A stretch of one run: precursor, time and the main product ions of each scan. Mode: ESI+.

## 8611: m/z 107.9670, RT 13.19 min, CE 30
over 20%: [80.050 77.243 59.476 86.479 83.888 72.418 57.118]

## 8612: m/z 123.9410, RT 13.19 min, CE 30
over 20%: [96.045 103.981 80.049 83.060 71.076]

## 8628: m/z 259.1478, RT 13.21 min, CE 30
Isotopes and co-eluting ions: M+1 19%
over 20%: [154.969]
5 to 20%: [62.982 90.248 77.175 220.330]

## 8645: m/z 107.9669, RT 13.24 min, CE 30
over 20%: [77.839 78.526 56.413]

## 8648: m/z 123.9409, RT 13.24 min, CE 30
over 20%: [83.060 80.050 107.006 100.113]

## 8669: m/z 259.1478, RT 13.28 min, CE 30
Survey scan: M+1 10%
over 20%: [154.970]
5 to 20%: [229.805 153.296 191.760]

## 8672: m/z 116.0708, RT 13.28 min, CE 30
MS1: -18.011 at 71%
over 20%: [70.065 116.071]

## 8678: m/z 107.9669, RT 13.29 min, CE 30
over 20%: [66.376 73.295 60.707 105.838]

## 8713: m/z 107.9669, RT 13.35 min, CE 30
over 20%: [80.050 52.025 63.512 80.315 73.545 84.803]

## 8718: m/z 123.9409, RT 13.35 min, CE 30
over 20%: [83.060 79.054 105.936]

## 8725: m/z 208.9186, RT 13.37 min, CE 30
over 20%: [123.941]
5 to 20%: [94.025 81.494 65.407]

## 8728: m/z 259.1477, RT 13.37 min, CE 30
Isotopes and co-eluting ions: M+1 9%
over 20%: [154.969]
5 to 20%: [220.258 111.935 56.992 159.051 156.115]

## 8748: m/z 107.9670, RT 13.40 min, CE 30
over 20%: [53.074 53.496]

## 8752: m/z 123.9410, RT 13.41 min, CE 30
over 20%: [96.044 80.990]

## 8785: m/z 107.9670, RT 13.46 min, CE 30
over 20%: [80.050 50.622 52.812]

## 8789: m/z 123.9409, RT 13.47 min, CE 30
over 20%: [96.044 83.061 52.944 50.073 64.983]

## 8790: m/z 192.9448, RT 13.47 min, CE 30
over 20%: [107.967]
up to 5%: [164.083 76.028]

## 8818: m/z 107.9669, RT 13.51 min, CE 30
over 20%: [80.050 52.687 98.294 60.687 63.092]

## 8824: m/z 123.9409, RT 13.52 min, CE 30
over 20%: [85.975]

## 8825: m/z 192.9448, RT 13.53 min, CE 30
over 20%: [107.967]
up to 5%: [103.031]

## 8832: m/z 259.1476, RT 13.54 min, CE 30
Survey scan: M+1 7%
over 20%: [154.969]
5 to 20%: [202.500 169.233 51.574 65.010 56.502]

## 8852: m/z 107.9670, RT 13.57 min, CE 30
over 20%: [63.427 59.205 84.370 53.711 92.148]

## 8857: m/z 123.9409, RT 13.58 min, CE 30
over 20%: [96.044]

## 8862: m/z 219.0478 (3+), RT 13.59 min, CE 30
over 20%: [219.048 141.001 95.049]
5 to 20%: [105.045 53.039]
up to 5%: [77.039 51.784 80.355 85.192 122.085 68.965]

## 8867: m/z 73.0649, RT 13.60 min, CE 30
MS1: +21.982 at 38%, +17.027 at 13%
over 20%: [55.055 73.065]

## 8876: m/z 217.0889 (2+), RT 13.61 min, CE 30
over 20%: [143.999 161.026 142.996 160.022 96.053 217.089 95.049]
5 to 20%: [106.048 57.070 58.074 53.039]
up to 5%: [54.042 227.972 61.494 244.303 72.767 404.753 100.091 304.453 69.406]

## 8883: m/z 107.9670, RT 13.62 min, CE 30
over 20%: [66.795 80.587]

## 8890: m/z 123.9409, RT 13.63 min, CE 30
over 20%: [99.116 70.053]

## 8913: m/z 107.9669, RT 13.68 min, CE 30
over 20%: [80.050 83.870 67.456 89.306]

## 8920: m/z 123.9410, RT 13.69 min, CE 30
over 20%: [79.965 83.060]

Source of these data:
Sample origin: Arabidopsis thaliana
Acquired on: Thermo Q Exactive HF hybrid Orbitrap
Material: plant tissue
Method: HILIC amide, positive mode
Title: Arabidopsis Nit1 knockout metabolomics
Repository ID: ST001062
